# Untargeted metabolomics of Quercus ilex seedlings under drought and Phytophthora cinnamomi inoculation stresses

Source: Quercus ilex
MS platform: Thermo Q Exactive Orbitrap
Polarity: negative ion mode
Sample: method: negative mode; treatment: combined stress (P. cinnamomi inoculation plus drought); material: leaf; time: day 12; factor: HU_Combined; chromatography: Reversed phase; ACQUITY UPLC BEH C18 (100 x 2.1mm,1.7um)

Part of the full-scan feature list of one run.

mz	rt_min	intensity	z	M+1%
100.9335	9.11	2.4e7	-	-
100.9335	9.15	2.8e7	-	-
130.9440	9.15	1.6e7	-	-
309.2070	9.15	1.3e7	1	20
96.9695	9.19	2.1e7	-	-
112.9855	9.22	4.3e8	-	-
100.9335	9.26	3.0e7	-	-
130.9440	9.27	1.6e7	-	-
113.9887	9.27	9.3e6	-	-
341.2694	9.29	2.0e7	1	21
112.9855	9.32	4.3e8	1	2
130.9440	9.32	1.7e7	-	-
96.9695	9.32	2.0e7	-	-
112.9855	9.34	4.1e8	-	-
130.9440	9.37	1.6e7	-	-
100.9336	9.42	2.7e7	-	-
130.9440	9.46	1.8e7	-	-
112.9855	9.47	4.4e8	1	2
100.9335	9.47	3.2e7	-	-
96.9695	9.47	2.0e7	-	-
130.9440	9.54	1.7e7	-	-
112.9855	9.55	4.5e8	1	2
422.3278	9.58	1.2e8	1	27
180.9729	9.58	2.4e7	-	-
558.3019	9.58	1.4e7	1	30
112.9855	9.58	4.8e8	1	2
174.9560	9.59	2.2e7	-	-
96.9695	9.62	2.0e7	-	-
130.9440	9.64	1.6e7	-	-
291.1965	9.64	1.1e7	1	21
113.9887	9.66	9.7e6	-	-
112.9855	9.68	4.5e8	-	-
130.9440	9.68	1.7e7	1	1
293.2123	9.69	5.9e7	1	19
361.1994	9.69	1.0e7	1	20
112.9855	9.70	4.4e8	-	-
112.9855	9.72	4.3e8	1	2
100.9335	9.74	3.2e7	-	-
130.9440	9.77	1.8e7	-	-
100.9335	9.79	3.3e7	-	-
112.9855	9.80	4.5e8	-	-
297.1527	9.84	1.3e7	1	17
112.9855	9.86	4.3e8	-	-
130.9440	9.87	1.8e7	-	-
113.9887	9.88	9.9e6	-	-
130.9440	9.92	1.8e7	-	-
113.9887	9.94	9.6e6	-	-
112.9855	9.97	4.4e8	-	-
721.3651	10.00	1.9e7	1	37
100.9336	10.01	3.2e7	-	-
130.9441	10.01	1.8e7	-	-
113.9887	10.02	9.6e6	-	-
113.9887	10.06	1.0e7	-	-
112.9855	10.08	4.3e8	-	-
265.1479	10.09	4.7e7	1	12
721.3650	10.09	2.9e7	1	36
297.2433	10.11	1.9e7	1	19
130.9440	10.13	1.9e7	-	-
559.3121	10.16	2.0e7	1	32
100.9335	10.17	3.4e7	-	-
311.1685	10.17	1.9e7	1	18
113.9887	10.18	1.0e7	-	-
100.9335	10.21	3.4e7	-	-
130.9440	10.22	1.9e7	-	-
559.3122	10.25	3.4e7	1	32
112.9855	10.25	4.4e8	1	2
130.9440	10.26	1.9e7	-	-
485.2756	10.27	1.7e7	1	29
113.9887	10.32	1.0e7	-	-
130.9440	10.34	1.8e7	-	-
130.9441	10.37	1.8e7	1	1
113.9887	10.37	9.6e6	-	-
113.9887	10.41	9.9e6	-	-
113.9887	10.42	9.8e6	-	-
309.1740	10.43	1.4e7	1	14
112.9855	10.45	4.4e8	1	2
100.9335	10.45	3.3e7	-	-
130.9440	10.47	1.9e7	-	-
100.9335	10.48	3.4e7	-	-
325.1842	10.49	7.0e7	1	19
311.1686	10.50	1.6e7	1	18
113.9887	10.50	9.3e6	-	-
112.9855	10.54	4.4e8	-	-
112.9855	10.56	4.5e8	1	2
100.9335	10.60	3.1e7	-	-
130.9440	10.62	1.7e7	-	-
100.9335	10.64	3.3e7	-	-
130.9440	10.64	1.9e7	-	-
112.9855	10.66	4.2e8	1	2
113.9887	10.72	9.3e6	-	-
112.9855	10.74	4.1e8	-	-
130.9440	10.75	1.8e7	-	-
100.9335	10.76	3.1e7	-	-
130.9441	10.76	1.9e7	-	-
112.9855	10.80	4.9e8	1	2
174.9560	10.80	2.1e7	-	-
130.9440	10.83	1.7e7	-	-
100.9336	10.84	2.9e7	-	-
112.9855	10.88	3.7e8	1	2
130.9441	10.92	1.8e7	-	-
